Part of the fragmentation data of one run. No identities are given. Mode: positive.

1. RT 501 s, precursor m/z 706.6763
59.063 9
184.071 6
184.088 1
369.344 1
629.547 1
630.616 4
671.615 1
689.613 2
704.404 3
706.681 100

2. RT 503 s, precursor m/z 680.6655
381.299 14
383.314 29
463.388 10
491.411 21
495.267 16
519.437 15
551.328 15
607.387 22
663.452 65
680.663 100

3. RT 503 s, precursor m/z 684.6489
88.112 3
264.277 3
282.279 3
300.287 5
334.295 3
429.074 2
648.597 3
648.628 15
666.641 46
684.646 100

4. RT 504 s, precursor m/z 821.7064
184.071 2
638.643 9
762.628 24
763.597 2
821.705 100

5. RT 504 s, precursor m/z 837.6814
654.612 12
778.604 24
837.676 100

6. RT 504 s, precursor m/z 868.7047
184.073 64
810.599 100
838.660 8

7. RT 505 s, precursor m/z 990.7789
282.278 40
306.279 4
308.296 2
611.536 20
838.669 2
903.696 19
903.726 5
903.758 3
930.640 4
990.790 100

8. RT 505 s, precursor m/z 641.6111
339.290 20
340.292 22
341.306 21
342.308 23
606.551 100
624.562 6

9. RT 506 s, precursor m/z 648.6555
252.269 6
264.269 49
282.280 10
612.607 16
630.616 100

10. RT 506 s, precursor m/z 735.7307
88.114 25
184.074 7
185.076 2
264.271 5
282.282 3
618.610 2
630.619 19
648.629 8
733.384 3
735.729 100

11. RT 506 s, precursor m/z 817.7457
184.073 100
185.076 44
186.078 18
799.694 13
815.088 8

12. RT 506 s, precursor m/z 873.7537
184.073 16
815.697 100
873.744 15

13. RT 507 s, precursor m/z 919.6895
184.075 2
654.611 5
778.611 15
837.682 53
913.667 3
919.693 100

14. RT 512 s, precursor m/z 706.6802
59.063 12
409.329 8
411.346 6
489.392 7
517.425 4
519.440 3
573.485 3
607.620 4
630.615 4
706.677 100

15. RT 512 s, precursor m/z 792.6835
88.113 26
184.074 74
491.373 32
493.388 99
495.397 24
519.401 100
577.519 51
603.535 49
651.538 16
775.630 37

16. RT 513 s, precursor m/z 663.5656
278.284 24
279.288 19
369.352 15
495.264 7
551.320 5
607.385 7
627.623 10
645.635 100
663.572 32

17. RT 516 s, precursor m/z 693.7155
88.113 17
337.271 12
395.349 9
396.354 12
620.542 10
630.623 19
648.626 13
658.583 100
675.653 11
693.718 60

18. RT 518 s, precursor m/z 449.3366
59.064 68
449.340 100

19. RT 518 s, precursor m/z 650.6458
264.269 12
284.293 6
614.620 7
632.629 93
650.640 100

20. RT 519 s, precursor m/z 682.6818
383.314 44
409.327 27
411.342 26
439.375 26
465.391 55
493.426 53
619.623 100
637.628 39
665.464 37
682.676 100

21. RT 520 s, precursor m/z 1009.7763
282.282 4
310.307 3
613.542 4
724.521 3
878.695 26
927.680 2
949.639 4
949.682 3
992.791 10
1009.772 100

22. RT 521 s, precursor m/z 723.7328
88.113 32
264.268 3
369.349 28
370.355 36
618.616 24
624.621 4
636.628 8
688.574 5
706.584 2
723.732 100

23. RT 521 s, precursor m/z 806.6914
184.072 63
495.444 8
533.427 11
561.455 8
589.490 6
623.499 18
747.491 19
771.661 4
789.655 17
806.686 100

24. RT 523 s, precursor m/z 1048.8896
413.263 9
658.604 100
1048.877 57

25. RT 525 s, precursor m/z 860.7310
385.272 5
476.383 5
543.441 6
547.475 6
549.487 12
569.451 5
597.490 8
759.574 5
825.694 100
860.724 77

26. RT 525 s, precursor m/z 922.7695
493.386 3
577.520 14
589.482 8
615.498 12
631.493 2
747.613 4
837.688 8
871.742 8
887.720 2
922.765 100

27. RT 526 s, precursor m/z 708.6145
59.063 14
411.344 37
435.351 8
463.375 8
491.409 22
519.436 25
547.468 9
575.504 9
673.595 7
708.609 100

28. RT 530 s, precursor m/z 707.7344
88.113 49
410.359 13
429.376 25
524.473 14
578.508 14
590.618 23
608.628 100
620.629 23
672.596 32
707.744 79

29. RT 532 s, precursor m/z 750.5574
264.268 16
265.271 9
615.625 8
632.632 18
633.634 100
650.642 6
651.643 38
750.557 56

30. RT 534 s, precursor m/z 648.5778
147.119 18
262.246 24
264.266 22
278.289 20
279.298 37
280.265 27
630.593 44
630.622 48
630.636 100
648.584 96

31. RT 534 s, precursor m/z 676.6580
264.268 20
292.300 11
640.637 7
658.648 100
676.648 54

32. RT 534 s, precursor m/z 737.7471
88.114 43
264.268 7
614.624 2
632.630 35
650.642 12
737.746 100

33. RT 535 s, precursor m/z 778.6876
88.113 29
221.048 15
473.326 18
521.451 8
547.470 13
549.486 11
575.502 100
725.599 8
743.622 69
761.631 14

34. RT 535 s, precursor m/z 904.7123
184.073 46
575.502 73
577.517 53
589.479 35
605.473 75
613.478 58
631.490 100
853.725 74
869.720 73
887.720 27

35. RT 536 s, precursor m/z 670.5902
341.305 9
369.351 83
370.354 100
383.317 8
397.332 27
411.349 13
425.365 12
453.392 8
537.489 9
635.593 66

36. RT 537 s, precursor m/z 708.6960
409.329 33
411.346 100
435.345 88
437.362 12
463.379 10
521.454 12
549.486 35
575.501 68
603.533 25
708.688 44

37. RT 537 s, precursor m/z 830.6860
184.073 100
185.075 13
599.505 9
689.643 40
813.650 5

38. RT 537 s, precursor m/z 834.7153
184.073 12
521.457 9
535.434 14
537.450 12
547.473 10
549.485 8
561.452 12
589.480 16
817.683 12
834.705 100

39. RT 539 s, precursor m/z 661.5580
369.352 12
381.315 100
383.329 6
626.611 17
643.651 4

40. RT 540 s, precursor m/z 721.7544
59.064 2
88.113 41
369.353 8
370.357 13
397.273 6
616.642 3
622.650 3
634.652 16
686.615 6
721.754 100

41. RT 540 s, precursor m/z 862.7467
545.459 7
549.487 25
565.481 7
571.471 18
573.490 13
575.505 12
589.478 9
827.708 100
845.717 9
862.743 93

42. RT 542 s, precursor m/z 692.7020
59.063 10
264.177 7
393.328 5
577.542 5
619.521 4
634.644 10
657.584 19
674.642 3
674.680 7
692.702 100

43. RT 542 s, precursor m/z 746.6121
161.132 3
184.072 10
369.348 43
605.543 2
695.575 3
744.238 2
746.603 100

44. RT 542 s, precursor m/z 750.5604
88.113 23
369.344 2
369.361 1
432.348 2
709.378 2
748.186 1
750.552 100

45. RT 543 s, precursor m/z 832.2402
184.073 10
221.086 4
281.050 7
355.069 20
400.981 3
503.094 4
601.504 3
772.607 3
815.658 3
832.233 100

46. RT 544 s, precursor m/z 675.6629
360.352 20
640.628 100

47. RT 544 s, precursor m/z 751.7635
88.114 43
264.266 5
628.641 3
646.643 26
652.662 4
664.662 9
751.762 100

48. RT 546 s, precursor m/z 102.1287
58.067 9
60.048 53
60.084 41
74.099 5
102.129 100

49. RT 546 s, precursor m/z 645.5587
277.214 5
367.335 12
369.351 100
645.556 72

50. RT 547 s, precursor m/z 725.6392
59.063 12
369.355 1
370.353 4
371.358 2
413.268 1
542.485 2
666.487 4
708.647 1
723.293 1
725.637 100

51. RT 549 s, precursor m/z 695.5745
161.131 2
243.210 2
309.240 2
327.232 5
369.350 40
580.538 26
695.577 100

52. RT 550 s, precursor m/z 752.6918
59.063 2
88.113 21
361.279 1
369.346 1
523.468 2
752.682 100

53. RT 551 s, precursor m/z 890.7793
261.220 5
573.486 18
575.502 18
577.517 16
599.502 27
601.518 8
837.729 9
855.742 100
873.749 6
890.774 54

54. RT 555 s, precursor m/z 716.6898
59.063 20
88.112 2
165.091 2
184.071 1
356.979 1
369.339 2
434.334 1
460.349 2
575.493 1
716.693 100

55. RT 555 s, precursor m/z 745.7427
59.065 3
88.083 3
88.114 61
184.073 20
369.348 5
370.352 5
604.541 10
686.617 3
687.566 14
745.744 100

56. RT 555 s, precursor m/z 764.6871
100.113 10
369.351 3
465.390 3
466.397 6
467.401 5
492.415 3
493.416 3
547.462 3
575.495 4
764.677 100

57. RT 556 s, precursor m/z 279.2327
98.976 100
149.023 47
158.996 28
159.033 69
201.047 22
219.055 16
219.092 18
279.231 24

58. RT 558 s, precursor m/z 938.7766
309.220 8
575.499 15
577.517 85
601.516 18
603.529 11
619.471 14
621.482 15
623.502 9
903.740 100
921.743 35

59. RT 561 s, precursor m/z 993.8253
184.073 11
676.529 1
713.604 1
906.728 19
958.792 6
975.845 1
993.823 100

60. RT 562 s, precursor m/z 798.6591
149.024 2
161.132 3
184.073 4
391.285 10
501.393 9
525.390 15
527.406 3
575.503 42
798.654 100

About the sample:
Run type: pooled QC
Project: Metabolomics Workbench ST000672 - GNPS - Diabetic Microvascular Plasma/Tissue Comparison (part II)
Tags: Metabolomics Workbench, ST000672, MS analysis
